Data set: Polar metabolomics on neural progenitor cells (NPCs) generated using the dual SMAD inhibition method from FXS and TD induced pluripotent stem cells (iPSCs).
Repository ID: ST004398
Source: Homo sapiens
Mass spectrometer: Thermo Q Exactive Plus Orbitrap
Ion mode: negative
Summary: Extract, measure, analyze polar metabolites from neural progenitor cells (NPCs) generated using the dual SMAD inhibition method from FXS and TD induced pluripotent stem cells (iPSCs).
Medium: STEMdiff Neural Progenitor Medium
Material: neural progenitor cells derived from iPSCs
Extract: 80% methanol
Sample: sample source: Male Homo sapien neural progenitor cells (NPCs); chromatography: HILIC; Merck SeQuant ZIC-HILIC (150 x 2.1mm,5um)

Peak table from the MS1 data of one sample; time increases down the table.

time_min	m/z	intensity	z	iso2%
6.74	405.105	3.9e5	1	-
6.74	336.899	2.2e5	1	-
6.74	440.148	2.0e5	1	-
6.74	354.083	1.7e5	-	-
6.74	297.153	1.7e5	-	-
6.74	355.034	1.5e5	-	-
6.74	259.130	1.4e5	-	-
6.77	254.015	3.8e5	-	-
6.77	112.986	1.8e5	-	-
6.77	110.071	1.3e5	-	-
6.77	354.032	1.2e6	-	-
6.79	242.041	4.4e5	-	-
6.79	265.148	4.3e5	-	-
6.79	232.925	3.5e5	-	-
6.79	391.155	2.3e5	-	-
6.79	399.097	2.0e5	-	-
6.79	367.118	1.4e5	1	-
6.82	95.979	4.5e5	-	-
6.82	105.018	1.7e5	-	-
6.82	182.963	1.3e5	-	-
6.84	76.969	1.3e6	-	-
6.84	173.082	1.2e6	-	-
6.84	161.046	1.2e6	-	-
6.84	97.039	1.2e6	-	-
6.84	214.073	1.1e6	-	-
6.84	116.024	1.1e6	-	-
6.84	190.073	1.0e6	-	-
6.84	117.020	1.0e6	-	-
6.84	123.019	9.6e5	-	-
6.84	108.055	9.4e5	-	-
6.84	134.071	9.1e5	-	-
6.84	135.055	9.1e5	-	-
6.84	138.030	8.8e5	-	-
6.84	139.050	8.0e5	-	-
6.84	165.077	7.9e5	-	-
6.84	185.082	7.9e5	-	-
6.84	166.061	7.7e5	-	-
6.84	200.094	7.6e5	-	-
6.84	174.066	7.2e5	-	-
6.84	160.062	6.8e5	-	-
6.84	96.008	6.6e5	-	-
6.84	159.030	6.5e5	-	-
6.84	113.034	6.0e5	-	-
6.84	162.078	5.9e5	-	-
6.84	135.066	5.9e5	-	-
6.84	191.093	5.5e5	-	-
6.84	162.030	5.0e5	-	-
6.84	135.019	4.9e5	-	-
6.84	104.024	4.9e5	-	-
6.84	193.072	4.8e5	-	-
6.84	137.046	4.7e5	-	-
6.84	98.035	4.6e5	-	-
6.84	149.035	4.0e5	-	-
6.84	176.057	4.0e5	-	-
6.84	219.088	3.8e5	-	-
6.84	76.987	3.3e5	-	-
6.84	84.019	3.3e5	-	-
6.84	119.035	3.2e5	-	-
6.84	155.045	2.7e5	-	-
6.84	164.057	2.6e5	-	-
6.84	106.036	2.4e5	-	-
6.84	206.068	2.3e5	-	-
6.84	215.057	2.3e5	-	-
6.84	125.071	2.2e5	-	-
6.84	194.056	2.2e5	-	-
6.84	99.055	2.0e5	-	-
6.84	72.008	2.0e5	-	-
6.84	204.052	2.0e5	-	-
6.84	152.082	1.9e5	-	-
6.84	102.018	1.9e5	-	-
6.84	215.104	1.9e5	-	-
6.84	153.066	1.8e5	-	-
6.84	192.041	1.7e5	-	-
6.84	85.039	1.6e5	-	-
6.84	85.003	1.5e5	-	-
6.84	176.093	1.5e5	-	-
6.84	103.029	1.4e5	-	-
6.84	226.084	1.8e5	-	-
6.86	119.024	1.2e6	-	-
6.86	216.089	1.2e6	-	-
6.86	210.078	1.1e6	-	-
6.86	150.030	1.1e6	-	-
6.86	164.046	1.1e6	-	-
6.86	184.062	1.1e6	-	-
6.86	201.078	1.0e6	-	-
6.86	188.057	1.0e6	-	-
6.86	96.055	9.6e5	-	-
6.86	114.018	9.5e5	-	-
6.86	94.003	9.3e5	-	-
6.86	225.089	9.1e5	-	-
6.86	120.019	9.0e5	-	-
6.86	196.062	8.9e5	-	-
6.86	183.067	8.8e5	-	-
6.86	191.057	8.6e5	-	-
6.86	161.082	8.6e5	-	-
6.86	147.030	8.2e5	-	-
6.86	228.089	7.9e5	1	-
6.86	155.035	7.5e5	-	-
6.86	164.082	7.3e5	-	-
6.86	119.060	7.1e5	-	-
